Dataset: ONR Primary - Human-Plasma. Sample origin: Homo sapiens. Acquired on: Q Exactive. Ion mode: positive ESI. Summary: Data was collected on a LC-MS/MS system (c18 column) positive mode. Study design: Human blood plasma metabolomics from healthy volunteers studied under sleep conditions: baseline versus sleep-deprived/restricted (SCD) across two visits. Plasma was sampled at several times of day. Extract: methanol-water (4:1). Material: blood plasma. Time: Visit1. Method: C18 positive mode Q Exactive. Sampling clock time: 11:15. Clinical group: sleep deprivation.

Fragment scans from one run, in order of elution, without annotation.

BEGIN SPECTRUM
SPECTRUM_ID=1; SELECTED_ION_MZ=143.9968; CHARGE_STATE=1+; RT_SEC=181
Product m/z,Abund
84.9598,999
122.0192,625
120.0235,473
102.9701,269
97.0076,180
120.9809,110
78.9972,37
60.9582,22
END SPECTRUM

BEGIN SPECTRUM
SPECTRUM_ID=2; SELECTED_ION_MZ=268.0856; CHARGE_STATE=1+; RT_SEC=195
Product m/z,Abund
245.0697,999
263.0795,537
227.0590,511
80.9479,78
112.9730,72
104.9923,63
114.9674,61
98.9945,60
60.9918,55
END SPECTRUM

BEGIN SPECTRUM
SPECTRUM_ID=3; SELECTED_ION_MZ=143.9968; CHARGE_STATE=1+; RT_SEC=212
Product m/z,Abund
84.9597,999
122.0191,861
120.0235,451
102.9702,237
97.0076,201
120.9807,117
79.0180,112
88.0232,86
60.9580,44
78.9971,27
121.9662,24
56.9651,20
END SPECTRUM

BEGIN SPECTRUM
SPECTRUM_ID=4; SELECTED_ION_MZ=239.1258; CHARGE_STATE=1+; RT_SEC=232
Product m/z,Abund
239.1254,999
132.8444,88
72.8768,72
66.9350,60
END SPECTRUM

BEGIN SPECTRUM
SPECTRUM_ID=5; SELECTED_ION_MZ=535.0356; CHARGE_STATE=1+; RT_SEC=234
Product m/z,Abund
188.0737,999
302.9883,820
348.9765,376
293.9575,120
535.0362,114
301.9834,113
429.2966,65
495.4488,64
523.7966,63
142.0689,57
149.1751,56
100.8995,53
106.8929,48
END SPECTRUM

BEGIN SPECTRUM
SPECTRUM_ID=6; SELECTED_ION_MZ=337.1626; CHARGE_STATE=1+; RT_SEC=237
Product m/z,Abund
337.1628,999
80.9480,104
74.9428,50
296.9550,49
208.9938,46
154.8010,45
156.0340,44
END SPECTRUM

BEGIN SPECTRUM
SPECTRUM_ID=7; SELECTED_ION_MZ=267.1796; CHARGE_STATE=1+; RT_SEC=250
Product m/z,Abund
267.1789,999
207.1473,192
83.0219,141
225.1134,36
249.1110,30
224.9630,29
131.1183,26
145.1719,26
END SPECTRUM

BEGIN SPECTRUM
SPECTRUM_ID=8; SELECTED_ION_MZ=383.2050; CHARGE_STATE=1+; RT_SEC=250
Product m/z,Abund
383.2034,999
367.0929,60
309.9184,59
END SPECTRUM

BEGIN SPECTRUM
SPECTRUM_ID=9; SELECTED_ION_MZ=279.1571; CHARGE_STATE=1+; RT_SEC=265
Product m/z,Abund
279.1576,999
80.9480,421
228.1040,75
79.9223,70
74.9755,65
60.0160,60
56.0761,55
END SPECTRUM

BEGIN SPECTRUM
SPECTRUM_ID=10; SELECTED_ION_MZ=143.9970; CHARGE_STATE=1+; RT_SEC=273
Product m/z,Abund
84.9598,999
122.0192,820
79.0181,390
120.0236,362
121.9663,347
102.9703,279
88.0232,271
97.0078,186
56.9652,107
120.9809,93
60.9581,74
62.9294,38
97.0285,28
91.9120,28
120.9646,23
END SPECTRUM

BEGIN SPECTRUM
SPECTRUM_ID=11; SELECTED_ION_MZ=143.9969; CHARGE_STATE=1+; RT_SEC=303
Product m/z,Abund
84.9598,999
121.9662,966
122.0192,749
79.0181,587
88.0232,433
102.9704,243
62.9295,209
120.0236,203
97.0076,144
60.9581,119
120.9807,108
120.9651,100
103.9559,70
56.9653,45
70.0129,44
134.0126,22
128.0619,22
85.0282,21
103.0547,21
127.8357,20
END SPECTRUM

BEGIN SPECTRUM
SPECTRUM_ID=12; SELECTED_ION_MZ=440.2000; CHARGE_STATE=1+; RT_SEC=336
Product m/z,Abund
440.2019,999
205.2449,140
270.7871,133
104.0715,119
61.0731,116
64.9211,114
66.8810,109
62.8882,105
END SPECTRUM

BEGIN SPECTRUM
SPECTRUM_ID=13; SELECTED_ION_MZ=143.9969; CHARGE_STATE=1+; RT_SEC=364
Product m/z,Abund
79.0181,999
88.0232,931
121.9662,749
84.9598,571
122.0193,394
62.9293,166
56.9651,141
102.9702,128
70.0130,106
60.9581,104
120.0239,95
97.0076,51
103.9556,39
120.9805,39
120.9648,34
97.0284,26
98.0597,25
98.0971,20
END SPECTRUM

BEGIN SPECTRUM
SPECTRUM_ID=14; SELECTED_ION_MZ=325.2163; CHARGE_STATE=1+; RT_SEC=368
Product m/z,Abund
325.2116,999
133.0648,468
121.1015,438
147.0801,423
93.0700,296
135.1167,294
79.0545,230
91.0542,227
119.0855,218
107.0492,206
161.1330,205
95.0855,202
161.0965,126
307.2052,125
107.0857,122
133.1015,119
147.1169,118
145.0644,107
67.0546,89
149.1325,83
121.0647,81
173.0964,68
81.0702,66
293.2117,64
175.1120,64
105.0700,62
175.0759,62
91.9100,58
END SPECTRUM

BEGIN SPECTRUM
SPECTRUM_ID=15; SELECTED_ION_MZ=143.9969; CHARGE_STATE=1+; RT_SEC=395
Product m/z,Abund
79.0181,999
121.9662,976
88.0233,820
84.9598,339
122.0193,199
70.0129,165
62.9295,149
56.9652,127
103.9555,80
120.9648,79
102.9702,46
120.0236,39
97.0287,39
60.9581,37
97.0073,23
END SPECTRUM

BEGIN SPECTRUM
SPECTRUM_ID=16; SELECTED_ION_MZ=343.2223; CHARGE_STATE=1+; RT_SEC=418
Product m/z,Abund
343.2222,999
112.0992,572
302.0197,115
114.9692,72
245.0892,72
243.0119,71
99.0916,66
53.0201,65
202.2416,60
62.0767,53
END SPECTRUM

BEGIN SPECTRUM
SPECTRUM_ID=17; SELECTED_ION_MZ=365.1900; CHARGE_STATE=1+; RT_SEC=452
Product m/z,Abund
301.1457,999
319.1566,786
281.1200,226
299.1292,182
279.1045,117
283.1357,100
302.1475,84
72.9374,46
337.1657,44
342.1714,42
297.1147,41
324.1628,38
301.1115,36
320.1601,32
347.2956,25
90.9478,24
END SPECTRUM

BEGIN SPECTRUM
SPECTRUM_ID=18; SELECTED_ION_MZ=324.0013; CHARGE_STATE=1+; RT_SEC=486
Product m/z,Abund
264.9879,999
239.0089,281
198.9537,260
324.0008,230
158.9594,112
212.9688,70
281.9897,66
282.9984,65
80.9483,62
251.9789,62
111.8611,61
130.8477,58
181.9503,58
196.9375,57
130.9394,56
114.9524,53
121.0019,48
END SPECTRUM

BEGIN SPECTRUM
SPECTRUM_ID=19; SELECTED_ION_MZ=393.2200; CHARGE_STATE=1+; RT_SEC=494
Product m/z,Abund
329.1768,999
347.1881,511
309.1508,304
327.1609,174
311.1653,169
307.1356,144
330.1804,81
348.1917,65
95.0857,61
352.1935,33
72.9373,28
365.1955,25
90.9475,22
325.1397,21
375.3245,21
END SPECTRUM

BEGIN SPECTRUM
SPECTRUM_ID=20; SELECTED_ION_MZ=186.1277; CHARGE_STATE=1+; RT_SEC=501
Product m/z,Abund
186.1276,999
122.9643,109
88.0215,76
83.0855,22
83.8747,19
75.9727,19
91.9535,18
END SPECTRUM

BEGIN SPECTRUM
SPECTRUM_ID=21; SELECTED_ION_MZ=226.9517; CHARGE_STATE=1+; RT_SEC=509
Product m/z,Abund
90.9767,999
91.0544,124
END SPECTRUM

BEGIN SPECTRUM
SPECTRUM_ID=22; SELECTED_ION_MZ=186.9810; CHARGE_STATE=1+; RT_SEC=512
Product m/z,Abund
88.0216,999
122.9647,692
145.9804,184
120.9646,117
END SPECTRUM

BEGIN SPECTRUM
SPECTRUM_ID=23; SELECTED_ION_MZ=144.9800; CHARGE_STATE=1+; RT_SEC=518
Product m/z,Abund
121.9661,999
62.9294,215
103.9555,109
144.9819,35
END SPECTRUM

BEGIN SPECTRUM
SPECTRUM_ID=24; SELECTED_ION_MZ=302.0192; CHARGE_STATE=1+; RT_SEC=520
Product m/z,Abund
112.0995,999
70.0654,205
302.0196,152
90.9475,84
184.8873,51
71.9295,48
116.9506,48
58.0657,46
111.0912,44
114.9357,42
72.9372,42
157.0060,39
97.0757,33
130.0537,31
84.9420,31
97.0849,31
END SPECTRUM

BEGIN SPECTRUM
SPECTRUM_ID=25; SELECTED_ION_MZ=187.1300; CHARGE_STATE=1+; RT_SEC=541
Product m/z,Abund
122.9647,999
88.0215,678
145.9808,269
154.9540,95
83.0853,73
162.9979,72
162.1264,69
END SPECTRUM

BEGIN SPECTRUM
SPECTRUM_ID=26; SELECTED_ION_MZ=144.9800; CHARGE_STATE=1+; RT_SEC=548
Product m/z,Abund
121.9661,999
62.9294,218
103.9556,112
120.9650,41
144.9820,33
END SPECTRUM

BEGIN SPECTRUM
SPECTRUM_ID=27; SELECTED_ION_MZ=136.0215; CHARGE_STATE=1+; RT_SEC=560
Product m/z,Abund
136.0215,999
109.0759,72
121.0884,24
END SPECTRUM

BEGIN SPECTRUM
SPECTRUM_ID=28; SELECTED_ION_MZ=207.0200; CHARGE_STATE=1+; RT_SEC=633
Product m/z,Abund
115.9640,999
133.9745,402
184.0014,125
165.9909,80
156.9909,53
116.9726,41
END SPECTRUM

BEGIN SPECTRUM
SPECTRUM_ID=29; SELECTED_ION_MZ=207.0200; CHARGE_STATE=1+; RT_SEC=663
Product m/z,Abund
115.9640,999
133.9745,337
184.0014,101
116.9724,56
165.9906,52
156.9903,27
END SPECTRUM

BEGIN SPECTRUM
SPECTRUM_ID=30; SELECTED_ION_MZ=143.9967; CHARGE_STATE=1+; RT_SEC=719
Product m/z,Abund
84.9597,999
79.0180,802
121.9660,740
88.0232,531
122.0191,359
102.9702,229
120.9649,209
62.9294,139
56.9652,119
120.9805,117
120.0235,112
60.9581,100
70.0128,97
103.9555,79
97.0075,69
97.0283,44
116.9718,38
61.9282,36
134.0122,33
118.9672,31
98.0964,29
81.0144,24
END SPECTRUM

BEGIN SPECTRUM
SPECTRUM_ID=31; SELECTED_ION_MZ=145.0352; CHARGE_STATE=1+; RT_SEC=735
Product m/z,Abund
122.0191,999
121.9661,339
84.9597,193
97.0075,113
62.9294,73
102.9703,41
120.9807,24
103.9556,23
END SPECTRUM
